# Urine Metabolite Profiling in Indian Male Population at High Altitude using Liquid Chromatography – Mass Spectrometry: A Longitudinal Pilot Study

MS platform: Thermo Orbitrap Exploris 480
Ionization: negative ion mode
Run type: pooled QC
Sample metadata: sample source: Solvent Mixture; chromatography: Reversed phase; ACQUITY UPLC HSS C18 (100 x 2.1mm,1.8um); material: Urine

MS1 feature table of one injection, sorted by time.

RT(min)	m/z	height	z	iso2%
4.28	233.1020	8.3e6	-	-
4.28	570.1805	7.3e6	-	-
4.28	366.0814	7.0e6	-	-
4.28	141.0552	6.2e6	-	-
4.28	258.0067	5.5e6	-	-
4.28	368.0099	4.7e6	-	-
4.28	245.1132	4.4e6	-	-
4.28	371.0828	4.2e6	-	-
4.28	175.0969	3.5e6	-	-
4.28	368.0971	3.5e6	-	-
4.28	311.0872	3.5e6	-	-
4.28	556.2010	2.3e6	-	-
4.28	219.1229	2.2e6	-	-
4.28	276.0900	2.0e6	-	-
4.28	244.9751	1.9e6	-	-
4.30	297.1080	8.4e6	1	-
4.30	243.1340	4.2e6	-	-
4.30	357.0746	3.3e6	1	-
4.30	153.0188	3.2e6	-	-
4.30	205.0167	3.1e6	-	-
4.30	277.1281	2.8e6	-	-
4.31	151.0395	9.0e6	-	-
4.31	123.0448	8.0e6	1	-
4.31	269.1131	8.0e6	-	-
4.31	377.1436	6.4e6	1	-
4.31	571.1864	5.8e6	-	-
4.31	443.0495	4.8e6	-	-
4.31	474.1280	3.6e6	-	-
4.31	180.0281	3.5e6	-	-
4.31	354.1290	3.2e6	-	-
4.31	387.0916	3.0e6	-	-
4.31	433.0063	2.8e6	-	-
4.31	196.0490	2.8e6	-	-
4.31	238.0745	2.3e6	-	-
4.31	456.0809	2.3e6	-	-
4.31	136.0162	2.2e6	-	-
4.31	615.2126	2.2e6	-	-
4.33	239.9961	1.3e7	1	-
4.33	181.9910	9.9e6	1	-
4.33	300.0712	7.3e6	-	-
4.33	277.1182	4.7e6	-	-
4.33	545.0584	3.4e6	-	-
4.33	354.1179	2.4e6	-	-
4.33	291.9943	2.0e6	-	-
4.35	335.0429	1.0e7	-	-
4.35	356.0970	7.1e6	1	-
4.35	264.0899	5.6e6	-	-
4.35	549.1260	3.7e6	-	-
4.35	285.1443	2.2e6	-	-
4.35	551.1413	2.1e6	-	-
4.36	509.0406	9.0e6	-	-
4.36	195.8099	8.5e6	-	-
4.36	368.9703	8.0e6	-	-
4.36	199.8041	6.4e6	-	-
4.36	530.0950	5.8e6	1	-
4.36	275.1124	4.7e6	-	-
4.36	207.0323	4.5e6	-	-
4.36	371.0966	4.3e6	-	-
4.36	219.0500	3.3e6	-	-
4.36	637.1430	2.5e6	-	-
4.36	392.0463	2.4e6	-	-
4.36	277.0375	2.3e6	-	-
4.36	169.0500	2.2e6	-	-
4.36	534.1375	1.9e6	-	-
4.38	327.0708	1.6e7	1	-
4.38	594.0755	1.3e7	-	-
4.38	193.0345	1.3e7	-	-
4.38	246.0794	8.5e6	1	-
4.38	501.0689	6.8e6	-	-
4.38	346.9884	6.3e6	-	-
4.38	127.0396	5.0e6	-	-
4.38	172.0973	4.7e6	-	-
4.38	125.0241	2.7e6	-	-
4.38	591.1365	2.2e6	1	-
4.38	545.0948	2.1e6	-	-
4.40	119.0347	8.9e6	1	-
4.40	167.0342	7.0e6	-	-
4.40	284.1240	6.0e6	1	-
4.40	252.9471	3.5e6	-	-
4.40	650.1304	3.2e6	-	-
4.40	357.0811	3.0e6	-	-
4.40	203.9963	2.8e6	-	-
4.40	550.1317	2.4e6	-	-
4.41	254.1135	1.1e7	1	-
4.41	328.0661	8.0e6	-	-
4.41	181.0496	7.3e6	-	-
4.41	517.0635	6.7e6	1	-
4.41	593.1523	3.8e6	1	-
4.41	172.9984	3.3e6	-	-
4.41	172.9838	3.1e6	-	-
4.41	481.1002	2.6e6	-	-
4.41	502.0630	2.4e6	-	-
4.41	152.0110	1.9e6	-	-
4.43	232.9751	1.5e7	-	-
4.43	331.0593	1.1e7	-	-
4.43	668.1439	6.6e6	1	-
4.43	217.0167	5.4e6	-	-
4.43	626.1193	5.4e6	-	-
4.43	270.0066	4.3e6	-	-
4.43	367.0356	2.6e6	-	-
4.43	117.0190	2.2e6	-	-
4.43	419.1112	2.2e6	-	-
4.43	656.1382	1.9e6	-	-
4.45	227.1027	1.6e7	1	-
4.45	162.0224	9.8e6	-	-
4.45	245.1132	8.2e6	-	-
4.45	172.9868	7.7e6	-	-
4.45	170.9751	6.8e6	-	-
4.45	291.0168	6.4e6	-	-
4.45	126.9856	6.4e6	-	-
4.45	156.0661	5.2e6	-	-
4.45	607.1251	4.3e6	-	-
4.45	457.1267	3.7e6	-	-
4.45	649.1493	3.2e6	-	-
4.45	565.1000	3.0e6	-	-
4.45	226.3898	2.9e6	-	-
4.45	163.0394	2.6e6	-	-
4.45	296.0222	2.5e6	-	-
4.45	627.2013	2.1e6	-	-
4.45	131.0346	2.0e6	-	-
4.46	143.0345	6.1e6	-	-
4.46	586.0849	6.1e6	1	-
4.46	258.0067	6.0e6	1	-
4.46	256.0274	5.2e6	-	-
4.46	179.0455	4.9e6	-	-
4.46	507.1268	4.4e6	-	-
4.46	435.0042	4.4e6	-	-
4.46	605.0796	4.1e6	-	-
4.46	366.0814	3.4e6	-	-
4.46	769.1406	3.1e6	-	-
4.46	219.1228	2.8e6	-	-
4.46	312.0170	2.8e6	-	-
4.46	185.0811	2.3e6	-	-
4.46	456.9862	2.1e6	-	-
4.48	545.1424	1.3e7	-	-
4.48	340.9626	1.1e7	-	-
4.48	113.0605	1.1e7	-	-
4.48	285.1443	6.5e6	-	-
4.48	540.0465	4.8e6	-	-
4.48	819.0866	4.4e6	-	-
4.48	545.0018	4.3e6	1	-
4.48	547.1582	3.9e6	-	-
4.48	262.0059	3.8e6	-	-
4.48	443.0634	3.2e6	-	-
4.48	568.0777	3.0e6	-	-
4.48	214.9647	2.3e6	-	-
4.48	108.0452	2.1e6	-	-
4.48	255.9910	2.0e6	-	-
4.48	521.0884	2.0e6	-	-
4.50	343.1019	8.8e6	-	-
4.50	277.1280	7.5e6	1	-
4.50	472.1566	4.3e6	-	-
4.50	1135.3574	3.9e6	1	-
4.50	116.0714	3.6e6	-	-
4.50	215.0916	3.3e6	-	-
4.50	154.0140	3.2e6	-	-
4.50	734.1705	3.2e6	-	-
4.50	277.0012	2.9e6	-	-
4.50	654.1319	2.7e6	-	-
4.50	623.1623	2.3e6	-	-
4.50	263.0219	2.0e6	-	-
4.50	539.1420	1.9e6	-	-
4.50	179.0566	1.9e6	-	-
4.51	158.0816	1.7e7	-	-
4.51	493.0096	7.3e6	-	-
4.51	327.0709	6.7e6	-	-
4.51	197.8071	4.8e6	-	-
4.51	392.1182	4.0e6	-	-
4.51	566.1162	3.8e6	-	-
4.51	195.8100	3.8e6	-	-
4.51	262.0744	2.6e6	-	-
4.51	221.0480	2.6e6	-	-
4.51	503.0480	2.0e6	-	-
4.53	219.0865	1.5e7	-	-
4.53	216.0868	5.7e6	-	-
4.53	521.1425	4.0e6	-	-
4.53	291.1073	3.3e6	-	-
4.53	329.0500	3.2e6	-	-
4.53	387.0916	2.8e6	-	-
4.53	395.0273	2.5e6	-	-
4.53	258.0973	2.4e6	-	-
4.53	199.8042	2.0e6	-	-
4.55	345.0811	4.8e6	-	-
4.55	475.0532	4.7e6	-	-
4.55	395.1177	4.7e6	-	-
4.55	393.0779	2.4e6	-	-
4.55	190.0536	2.1e6	-	-
4.56	128.0349	1.4e7	-	-
4.56	311.0760	1.1e7	1	-
4.56	254.1023	8.6e6	-	-
4.56	277.0375	8.1e6	1	-
4.56	100.0038	7.5e6	-	-
4.56	244.9751	5.7e6	-	-
4.56	316.1501	5.4e6	-	-
4.56	649.1493	4.7e6	-	-
4.56	415.0865	3.8e6	-	-
4.56	259.0747	3.8e6	-	-
4.56	332.0432	3.6e6	-	-
4.56	173.0812	3.6e6	-	-
4.56	322.0048	2.3e6	-	-
